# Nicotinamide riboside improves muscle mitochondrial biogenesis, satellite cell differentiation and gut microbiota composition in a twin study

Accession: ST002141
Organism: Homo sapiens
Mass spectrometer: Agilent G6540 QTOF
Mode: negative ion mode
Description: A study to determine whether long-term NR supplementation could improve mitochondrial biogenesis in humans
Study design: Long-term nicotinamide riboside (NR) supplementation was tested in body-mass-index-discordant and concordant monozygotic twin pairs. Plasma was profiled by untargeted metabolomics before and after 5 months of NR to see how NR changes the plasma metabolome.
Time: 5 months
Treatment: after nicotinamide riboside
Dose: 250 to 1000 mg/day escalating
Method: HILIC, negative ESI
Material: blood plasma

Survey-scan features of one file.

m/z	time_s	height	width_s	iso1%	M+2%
318.984	494	1.1e3	11	-	-
442.996	494	8.9e2	16	-	-
569.003	495	9.8e2	16	-	-
300.996	496	9.1e2	6	-	-
186.104	496	1.2e3	12	-	-
314.992	496	1.0e3	15	-	-
468.994	497	9.1e2	31	-	-
439.000	498	1.1e3	7	-	-
482.999	499	9.9e2	20	-	-
386.991	499	1.1e3	24	-	-
484.996	499	9.3e2	10	-	-
695.002	500	1.1e3	13	-	-
374.996	502	1.3e3	5	-	-
470.994	502	1.1e3	10	-	-
456.994	502	1.1e3	24	-	-
500.996	502	1.0e3	13	-	-
342.989	502	9.5e2	8	-	-
370.998	502	9.4e2	5	-	-
374.989	503	1.4e3	24	-	-
300.992	503	1.3e3	20	-	-
326.991	503	1.2e3	13	-	-
308.997	504	1.1e3	6	-	-
318.988	504	1.0e3	18	-	-
400.993	504	9.6e2	10	-	-
242.989	504	9.2e2	10	-	-
226.994	505	1.1e3	15	-	-
488.995	505	9.6e2	10	-	-
382.998	505	9.4e2	26	-	-
564.994	505	1.1e3	14	-	-
408.993	505	9.5e2	23	-	-
306.996	507	9.9e2	19	-	-
358.998	507	1.1e3	13	-	-
394.989	507	1.0e3	11	-	-
422.997	508	9.5e2	34	-	-
390.997	508	1.1e3	23	-	-
368.989	508	1.0e3	16	-	-
499.001	508	9.3e2	8	-	-
405.000	508	9.0e2	7	-	-
356.996	510	1.2e3	10	-	-
582.998	510	1.1e3	18	-	-
705.000	510	9.2e2	16	-	-
350.993	510	1.1e3	23	-	-
404.991	510	9.5e2	15	-	-
517.002	511	1.1e3	9	-	-
418.994	511	9.1e2	7	-	-
436.995	511	1.1e3	56	-	-
440.995	512	1.1e3	22	-	-
458.993	513	9.1e2	12	-	-
454.997	513	1.0e3	5	-	-
308.994	513	9.5e2	6	-	-
438.997	513	9.1e2	26	-	-
264.992	514	1.4e3	54	-	-
308.998	514	1.3e3	14	-	-
434.995	514	1.1e3	13	-	-
392.990	515	9.1e2	9	-	-
554.998	515	9.0e2	34	-	-
547.000	515	9.7e2	24	-	-
399.002	515	8.9e2	6	-	-
376.989	516	1.3e3	26	-	-
226.994	516	1.1e3	8	-	-
586.999	516	9.2e2	26	-	-
540.995	517	9.3e2	33	-	-
548.997	517	9.1e2	44	-	-
356.991	518	1.3e3	14	-	-
324.992	518	1.0e3	22	-	-
538.997	519	9.9e2	29	-	-
396.992	519	1.0e3	4	-	-
416.996	519	9.6e2	31	-	-
486.995	519	9.1e2	28	-	-
514.997	521	1.0e3	12	-	-
468.997	521	9.0e2	5	-	-
658.998	521	9.0e2	4	-	-
374.989	521	1.0e3	4	-	-
643.005	521	9.5e2	4	-	-
735.000	521	9.0e2	32	-	-
294.985	522	1.1e3	23	-	-
398.991	522	8.9e2	4	-	-
476.989	523	9.3e2	8	-	-
522.997	523	9.2e2	36	-	-
341.001	524	9.9e2	15	-	-
382.994	524	9.3e2	7	-	-
488.991	524	9.0e2	4	-	-
338.993	524	8.9e2	6	-	-
350.994	524	1.0e3	10	-	-
549.006	526	1.0e3	6	-	-
423.002	526	1.0e3	6	-	-
452.999	526	9.2e2	6	-	-
314.991	526	1.1e3	23	-	-
386.992	526	1.0e3	6	-	-
230.988	526	9.1e2	12	-	-
318.988	527	1.1e3	20	-	-
300.993	527	1.2e3	40	-	-
92.008	527	1.0e3	5	-	-
418.990	527	8.9e2	16	-	-
374.991	528	1.3e3	44	-	-
256.988	529	9.4e2	10	-	-
466.995	529	9.6e2	43	-	-
426.989	529	9.5e2	24	-	-
226.993	530	1.2e3	6	-	-
594.999	530	1.0e3	38	-	-
334.989	530	9.6e2	17	-	-
458.993	530	9.5e2	42	-	-
633.002	530	8.9e2	33	-	-
637.002	531	1.0e3	2	-	-
358.995	532	1.4e3	21	-	-
218.989	532	1.2e3	48	-	-
537.005	532	1.1e3	4	-	-
450.998	532	9.2e2	7	-	-
406.996	532	1.1e3	8	-	-
706.999	533	9.7e2	17	-	-
499.000	533	1.1e3	18	-	-
336.993	534	1.1e3	35	-	-
432.994	535	1.2e3	67	-	-
729.005	535	9.9e2	11	-	-
550.994	535	9.4e2	19	-	-
314.993	536	9.2e2	13	-	-
408.993	537	1.1e3	28	-	-
500.993	537	9.5e2	38	-	-
614.998	537	8.9e2	87	-	-
406.990	537	8.9e2	5	-	-
378.994	538	1.1e3	6	-	-
342.986	538	9.9e2	3	-	-
356.993	538	1.2e3	17	-	-
468.996	538	9.1e2	13	-	-
244.989	539	1.2e3	39	-	-
438.995	540	1.0e3	17	-	-
540.992	540	9.8e2	23	-	-
344.990	540	9.7e2	13	-	-
416.993	540	9.1e2	10	-	-
504.996	540	9.5e2	15	-	-
452.996	541	9.3e2	18	-	-
515.005	541	1.1e3	11	-	-
274.993	542	1.0e3	18	-	-
563.000	542	9.8e2	8	-	-
400.998	542	9.5e2	5	-	-
424.989	542	9.3e2	24	-	-
569.003	543	1.0e3	29	-	-
506.997	543	9.7e2	11	-	-
521.005	543	9.2e2	6	-	-
376.992	544	1.2e3	24	-	-
434.995	544	9.9e2	19	-	-
259.001	544	9.8e2	20	-	-
406.995	545	9.8e2	9	-	-
338.997	545	9.5e2	23	-	-
508.994	545	9.1e2	18	-	-
484.997	546	1.4e3	24	-	-
502.996	546	1.0e3	7	-	-
464.996	547	9.3e2	8	-	-
420.999	548	9.1e2	10	-	-
386.988	548	1.1e3	4	-	-
240.991	549	1.1e3	12	-	-
342.991	549	9.5e2	17	-	-
534.997	549	1.0e3	10	-	-
622.995	551	9.6e2	38	-	-
418.995	551	9.4e2	11	-	-
244.987	551	1.3e3	13	-	-
296.996	551	1.0e3	17	-	-
645.002	551	9.0e2	31	-	-
294.985	552	1.3e3	12	-	-
376.989	553	1.4e3	11	-	-
318.986	554	1.2e3	34	-	-
586.998	554	1.1e3	16	-	-
322.997	554	9.5e2	13	-	-
472.997	555	1.0e3	18	-	-
386.994	555	1.4e3	15	-	-
306.998	555	1.1e3	12	-	-
350.991	556	9.6e2	12	-	-
532.998	556	8.9e2	37	-	-
581.000	557	9.1e2	13	-	-
456.994	557	9.9e2	40	-	-
737.005	557	9.6e2	5	-	-
308.998	558	1.3e3	32	-	-
454.999	559	9.1e2	15	-	-
326.991	560	1.3e3	48	-	-
340.997	560	1.1e3	12	-	-
422.997	560	1.0e3	14	-	-
438.998	560	9.7e2	17	-	-
334.995	560	9.1e2	9	-	-
420.997	560	1.2e3	26	-	-
384.992	560	1.1e3	18	-	-
368.990	561	1.1e3	56	-	-
314.992	561	1.0e3	45	-	-
306.999	562	9.3e2	5	-	-
388.998	562	9.2e2	13	-	-
556.998	562	9.0e2	47	-	-
244.987	563	1.4e3	13	-	-
324.993	563	1.2e3	12	-	-
500.998	563	9.8e2	17	-	-
584.998	563	9.2e2	20	-	-
490.994	564	1.1e3	58	-	-
517.000	564	1.0e3	24	-	-
581.006	564	9.2e2	6	-	-
226.990	565	1.0e3	7	-	-
418.996	565	9.4e2	5	-	-
398.996	565	9.9e2	11	-	-
680.998	565	8.9e2	16	-	-
697.002	566	9.8e2	4	-	-
382.994	566	9.6e2	5	-	-
356.996	566	1.4e3	20	-	-
498.998	566	9.0e2	18	-	-
